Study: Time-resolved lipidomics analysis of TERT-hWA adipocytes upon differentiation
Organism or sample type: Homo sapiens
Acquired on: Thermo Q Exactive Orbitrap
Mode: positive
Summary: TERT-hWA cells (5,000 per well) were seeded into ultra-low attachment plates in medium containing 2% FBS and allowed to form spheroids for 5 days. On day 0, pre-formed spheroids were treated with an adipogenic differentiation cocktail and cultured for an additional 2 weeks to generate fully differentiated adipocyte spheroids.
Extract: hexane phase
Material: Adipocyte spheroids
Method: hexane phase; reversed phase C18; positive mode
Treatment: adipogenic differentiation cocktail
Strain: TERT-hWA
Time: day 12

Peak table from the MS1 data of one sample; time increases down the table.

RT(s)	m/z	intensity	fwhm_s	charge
14	293.2106	9.7e3	29	-
17	276.1809	9.3e3	27	-
19	286.1653	9.1e3	19	-
22	376.2338	1.0e4	16	-
22	287.2006	8.8e3	27	-
22	317.1153	8.5e3	19	-
27	344.3162	1.1e4	29	-
30	586.8011	9.4e3	21	-
35	315.2727	1.1e4	19	-
35	307.2474	9.3e3	19	-
38	322.2594	9.2e3	27	-
38	488.7974	8.8e3	16	-
46	282.1720	3.5e5	13	-
46	372.2405	3.3e5	8	-
46	252.1613	2.9e5	11	-
46	253.1911	2.8e5	8	-
46	352.8978	2.6e5	16	-
46	420.8856	2.4e5	16	-
46	488.8731	1.9e5	11	-
46	342.8691	1.3e5	8	-
46	383.2046	1.2e5	24	-
46	566.8897	9.6e4	19	-
48	270.9779	4.1e5	8	-
48	460.2757	4.1e5	11	-
48	311.1705	3.8e5	8	-
48	253.1649	3.6e5	8	-
48	490.3226	3.5e5	8	-
48	281.1599	3.3e5	8	-
48	255.2433	2.9e5	8	-
48	356.2094	2.7e5	8	-
48	474.2918	2.6e5	11	-
48	287.2333	2.3e5	8	-
48	269.2225	1.6e5	11	-
48	282.2083	1.6e5	16	-
48	259.1519	8.4e4	13	-
48	457.2780	8.3e4	11	-
48	330.2276	8.2e4	21	-
48	268.1552	4.4e4	24	-
51	400.2546	3.2e5	11	-
51	290.2329	3.2e5	13	-
51	252.1809	2.9e5	13	-
51	416.2860	2.8e5	13	-
51	280.2122	2.7e5	19	-
51	370.2438	2.7e5	11	-
51	296.2072	2.6e5	13	-
51	273.1139	2.5e5	11	-
51	266.1600	2.5e5	16	-
51	326.1803	2.4e5	11	-
51	260.1860	2.2e5	11	-
51	348.1423	2.1e5	13	-
51	399.2507	2.1e5	13	-
51	356.1918	2.0e5	8	-
51	306.2279	1.9e5	16	-
51	296.1700	1.9e5	11	-
51	253.2276	1.8e5	11	-
51	460.3113	1.7e5	13	-
51	266.1966	1.4e5	16	-
51	320.2435	1.3e5	16	-
51	288.2172	1.2e5	21	-
51	260.1496	1.1e5	16	-
51	257.1363	1.1e5	13	-
51	276.2172	8.6e4	16	-
51	280.1755	8.2e4	19	-
51	336.2384	7.1e4	21	-
54	255.1573	3.7e5	11	-
54	299.1104	2.8e5	11	-
54	384.2959	2.8e5	8	-
54	369.2597	2.5e5	11	-
54	278.1601	2.3e5	13	-
54	310.2227	2.0e5	11	-
54	294.1549	1.9e5	16	-
54	302.1596	1.9e5	11	-
54	269.1366	1.8e5	11	-
54	293.1965	1.5e5	16	-
54	295.2117	1.4e5	21	-
54	350.2539	1.1e5	16	-
54	282.2280	1.0e5	16	-
54	272.2223	9.9e4	16	-
54	368.2634	9.6e4	16	-
54	278.1965	9.5e4	13	-
54	346.1847	9.1e4	11	-
54	338.2538	8.7e4	16	-
54	327.1788	8.7e4	14	-
54	348.2749	8.2e4	27	-
54	354.2485	7.9e4	16	-
54	308.2073	7.6e4	19	-
54	295.2275	7.5e4	21	-
54	258.2067	7.1e4	24	-
54	324.2021	6.4e4	13	-
57	400.3062	3.3e5	11	-
57	300.1420	2.1e5	13	-
57	330.1914	2.0e5	8	-
57	294.2280	1.1e5	21	-
57	262.1652	9.9e4	21	-
57	290.1965	9.4e4	21	-
57	292.1757	8.8e4	11	-
57	337.1984	7.6e4	11	-
57	280.2484	7.4e4	11	-
57	288.1808	6.7e4	40	-
57	274.1651	6.5e4	19	-
57	360.2747	5.9e4	16	-
57	360.2008	4.2e4	16	-
59	308.1707	3.4e5	14	-
59	300.2169	3.0e5	11	-
59	331.0024	2.6e5	11	-
59	300.2536	2.6e5	11	-
59	294.2642	2.6e5	14	-
59	376.0603	1.8e5	8	-
59	384.3111	1.7e5	8	-
59	299.1830	1.5e5	8	-
59	304.1761	1.5e5	14	-
59	332.2433	1.3e5	11	-
59	272.1858	1.1e5	24	-
59	332.2797	1.0e5	14	-
59	302.1966	1.0e5	35	-
59	284.2221	9.8e4	14	-
59	304.2121	9.7e4	30	-
59	270.2067	9.5e4	21	-
59	344.2433	9.3e4	8	-
59	330.2641	9.0e4	14	-
59	320.2070	8.8e4	16	-
59	298.2377	8.7e4	14	-
59	302.2329	8.7e4	24	-
59	318.2279	8.2e4	35	-
59	376.2335	6.9e4	14	-
59	372.2747	6.8e4	11	-
59	346.2591	6.8e4	14	-
59	332.2068	6.3e4	32	-
59	251.1647	5.8e4	48	-
59	338.2326	5.7e4	11	-
59	350.2176	5.6e4	11	-
59	306.1913	5.5e4	14	-
59	326.2329	5.0e4	51	-
59	390.2493	4.7e4	16	-
59	393.2864	4.0e4	38	-
59	352.2487	2.8e4	35	-
62	266.2329	2.5e5	13	-
62	284.3315	1.7e5	16	-
62	271.1889	1.4e5	16	-
62	346.2227	1.2e5	16	-
62	256.1908	1.1e5	14	-
62	321.2425	7.3e4	21	-
62	297.1691	7.3e4	24	-
62	272.2587	7.2e4	14	-
62	253.1435	6.0e4	22	-
62	250.2096	5.4e4	11	-
62	543.3410	3.9e4	11	-
62	565.3542	3.6e4	32	-
62	426.6775	3.3e4	27	-
62	339.1805	2.7e4	16	-
65	301.1648	1.5e5	11	-
65	266.7766	4.7e4	32	-
65	306.7658	4.0e4	30	-
65	291.8307	3.8e4	27	-
65	446.3484	3.6e4	11	-
65	442.6500	3.5e4	21	-
65	315.2533	3.5e4	30	-
65	366.7214	3.4e4	27	-
65	289.8337	3.1e4	24	-
65	399.2298	2.8e4	27	-
65	293.8277	2.2e4	11	-
67	324.7352	8.3e4	32	-
67	382.6940	6.9e4	30	-
67	308.7627	6.5e4	27	-
67	326.7322	4.8e4	35	-
67	250.8041	4.8e4	30	-
67	310.7598	4.4e4	24	-
67	264.7796	4.0e4	24	-
67	424.6805	3.9e4	30	-
67	440.6530	3.8e4	24	-
67	380.6970	3.7e4	32	-
67	368.8220	3.1e4	30	-
67	386.6883	2.8e4	27	-
67	426.7806	2.7e4	30	-
67	305.8061	2.3e4	24	-
67	542.5950	2.0e4	16	-
70	274.2016	1.2e5	13	-
70	281.1749	7.9e4	35	-
70	338.7967	6.1e4	124	-
70	322.7382	5.3e4	32	-
70	384.6911	5.0e4	32	-
70	398.7525	4.0e4	70	-
70	353.1945	3.7e4	13	-
70	307.8031	3.2e4	30	-
70	402.7642	2.4e4	32	-
70	454.7143	2.4e4	32	-
70	514.6703	2.1e4	27	-
70	342.7905	2.0e4	43	-
70	498.6117	2.0e4	13	-
70	524.6257	1.9e4	24	-
70	342.8084	1.9e4	24	-
70	422.6832	1.7e4	13	-
73	342.2279	2.6e5	11	-
73	369.1913	2.6e5	11	-
73	328.1335	2.1e5	11	-
73	351.2493	1.9e5	8	-
73	314.2328	1.3e5	16	-
73	269.1750	1.1e5	16	-
73	376.2699	1.1e5	19	-
73	400.2699	9.8e4	27	-
73	286.2016	7.3e4	46	-
73	279.1957	4.7e4	24	-
73	456.7113	3.4e4	62	-
73	348.7526	2.6e4	32	-
73	466.6668	2.5e4	30	-
73	482.6393	2.1e4	27	-
73	400.7496	2.0e4	30	-
73	464.6701	1.8e4	27	-
73	516.6676	1.8e4	24	-
73	370.1289	1.7e4	30	-
73	526.6229	1.7e4	11	-
75	370.2592	1.7e5	16	1
75	316.2486	8.7e4	40	-
75	315.1362	6.9e4	22	-
75	324.2749	4.2e4	27	-
75	307.2480	4.2e4	21	-
75	350.7497	3.9e4	59	-
75	458.7085	2.8e4	30	-
75	322.2955	2.7e4	16	-
78	300.2172	2.7e5	11	-
78	328.2485	1.4e5	11	-
78	283.1906	1.4e5	11	-
78	325.2012	9.5e4	19	-
78	306.2642	7.9e4	11	-
78	271.1696	7.6e4	11	-
78	402.2857	7.5e4	13	-
78	251.1281	7.4e4	11	-
78	314.7796	6.0e4	51	-
78	257.0998	5.3e4	13	-
78	384.2957	5.0e4	8	-
78	328.0818	4.0e4	24	-
78	258.8182	3.3e4	62	-
78	286.9490	2.5e4	35	-
78	374.7354	2.4e4	30	-
78	364.2336	2.1e4	13	-
78	379.2522	1.9e4	13	-
81	323.2220	2.9e5	16	1
81	372.1363	2.6e5	16	1
81	368.2800	2.0e5	13	1
81	316.2123	1.3e5	13	-
81	253.1800	1.0e5	35	-
81	299.1758	7.1e4	16	-
81	267.1596	5.6e4	30	-
81	265.1803	4.9e4	24	-
81	368.2437	4.9e4	13	-
81	344.1049	4.6e4	24	-
81	323.1855	4.1e4	19	-
81	364.3059	3.6e4	16	-
81	352.2850	3.2e4	16	-
81	396.7554	3.1e4	30	-
81	267.9178	2.9e4	35	-
81	790.5890	2.8e4	21	-
81	311.2209	2.6e4	16	-
81	432.6945	2.1e4	21	-
81	348.1405	1.7e4	16	-
81	318.2642	1.3e4	11	-
83	356.2435	3.3e5	13	1
83	334.2227	1.1e5	14	-
83	282.8350	7.1e4	269	-
83	256.8210	6.6e4	49	-
83	362.2539	5.6e4	14	-
83	273.8614	5.5e4	108	-
83	408.7080	3.3e4	35	-
83	359.2542	2.8e4	19	-
83	416.3012	2.2e4	11	-
83	388.3422	2.1e4	14	-
83	374.7660	2.0e4	89	-
83	275.8585	1.9e4	24	-
83	347.8111	1.8e4	13	-
83	392.2651	1.5e4	19	-
86	370.2018	2.0e5	16	1
86	325.1437	1.5e5	11	-
86	304.3003	2.8e4	14	-
86	285.1850	2.8e4	19	-
86	344.3162	2.3e4	32	-
86	382.8375	2.1e4	76	-
86	410.7052	2.0e4	19	-
86	352.2334	2.0e4	16	-
86	380.2799	1.9e4	13	-
86	346.2955	1.9e4	16	-
86	392.3740	1.7e4	14	-
89	388.2123	2.1e5	11	-
89	350.2693	1.6e5	11	-
89	266.2119	1.4e5	11	-
89	308.2224	1.2e5	11	-
89	336.2535	4.8e4	14	-
89	302.1542	4.2e4	11	-
89	271.1155	3.4e4	16	-
89	372.7384	3.4e4	27	-
89	292.7908	3.1e4	94	-
89	398.2542	2.7e4	24	-
89	428.3013	2.7e4	30	-
89	287.2007	2.5e4	16	-
89	378.9297	2.3e4	27	-
92	382.2589	3.6e5	11	-
92	339.2169	3.5e5	11	-
92	384.2749	3.4e5	19	1
92	337.2011	1.7e5	11	-
92	366.2641	6.7e4	16	-
92	360.1803	6.0e4	11	-
92	307.1904	2.0e4	19	-
92	346.0099	1.9e4	27	-
94	354.2280	1.7e5	16	-
94	265.2164	7.2e4	14	-
94	340.2844	6.3e4	24	-
94	312.7826	4.6e4	46	-
94	286.2744	4.3e4	76	-
94	316.7767	4.2e4	46	-
94	310.2741	4.0e4	24	-
94	277.2165	2.1e4	27	-
97	400.2116	2.2e5	8	-
97	414.2646	1.8e5	8	-
97	280.8380	1.2e5	231	-
97	265.1437	1.2e5	13	-
97	251.2008	1.1e5	11	-
97	529.3824	9.2e4	16	-
97	286.2380	8.0e4	43	-
97	258.9804	7.7e4	186	-
97	254.8240	7.1e4	49	-
97	364.8106	6.3e4	170	-
97	402.3586	5.7e4	22	-
97	406.7111	5.3e4	49	-
97	551.3954	5.2e4	13	-
97	430.3170	4.9e4	27	-
97	268.8647	4.0e4	86	-
97	328.8201	3.6e4	68	-
97	259.1233	3.0e4	258	-
100	358.2200	2.7e5	16	-
100	400.2482	1.9e5	11	-
100	313.1588	1.7e5	11	-
100	358.1227	1.1e5	11	-
100	356.3890	7.5e4	19	-
100	340.7936	7.3e4	127	-
100	282.2280	7.3e4	89	-
100	290.7937	5.2e4	84	-
100	536.1663	5.1e4	70	-
100	408.7812	4.9e4	25	-
100	279.2322	4.5e4	32	-
100	285.9640	4.1e4	38	-
100	251.8795	3.0e4	43	-
102	262.8882	9.7e4	148	-
102	306.8520	6.7e4	275	-
102	404.8204	2.5e4	162	-
102	270.8617	2.1e4	81	-
102	352.8368	2.0e4	54	-
102	283.8399	1.9e4	70	-
105	485.3566	1.7e5	19	2
105	507.3700	1.1e5	16	-
105	269.2111	1.1e5	14	-
105	267.9179	2.8e4	81	-
105	302.2692	2.7e4	135	-
105	491.3743	2.3e4	11	-
108	463.3436	1.8e5	16	2
108	492.3174	1.3e5	11	-
108	330.2195	1.2e5	14	-
108	908.6518	4.9e4	11	-
108	513.3227	2.3e4	35	-
108	294.1702	2.2e4	154	-
108	338.2539	2.1e4	143	-
108	254.1965	2.0e4	70	-
108	275.8583	2.0e4	32	-
108	258.2431	1.4e4	22	-
111	304.2636	3.2e5	11	1
111	378.2491	2.8e5	14	1
111	441.3303	2.0e5	16	2
111	317.1153	1.4e5	11	-
111	284.8701	9.1e4	250	-
111	864.6264	7.6e4	27	1
111	352.2486	7.6e4	14	-
111	310.2015	5.3e4	11	-
111	702.5006	4.1e4	25	-
111	354.2648	3.6e4	19	-
111	284.8497	3.5e4	111	-
111	257.2115	3.0e4	11	-
111	366.2277	2.8e4	11	-
111	300.8225	2.8e4	124	-
111	290.2329	1.9e4	38	-
111	412.7810	1.5e4	16	-
113	304.2487	4.2e5	11	-
113	444.3092	3.2e5	11	-
113	361.2223	2.8e5	14	-
113	383.2044	2.1e5	14	1
113	419.3171	2.1e5	19	2
113	273.1851	2.0e5	14	1
113	820.6000	1.5e5	16	1
113	318.2431	1.4e5	14	-
113	255.2321	8.2e4	57	-
113	276.2174	6.5e4	14	-
113	326.2328	3.6e4	41	-
113	532.3853	2.6e4	14	-
113	396.7553	2.5e4	49	-
113	348.7523	1.9e4	32	-
113	364.3055	1.9e4	38	-
113	257.1362	1.8e4	27	-
113	321.2424	1.5e4	14	-
116	776.5737	2.8e5	16	1
116	336.1957	6.6e4	11	1
116	658.4746	5.8e4	16	1
116	397.3040	5.3e4	14	-
119	386.2906	1.8e5	16	-
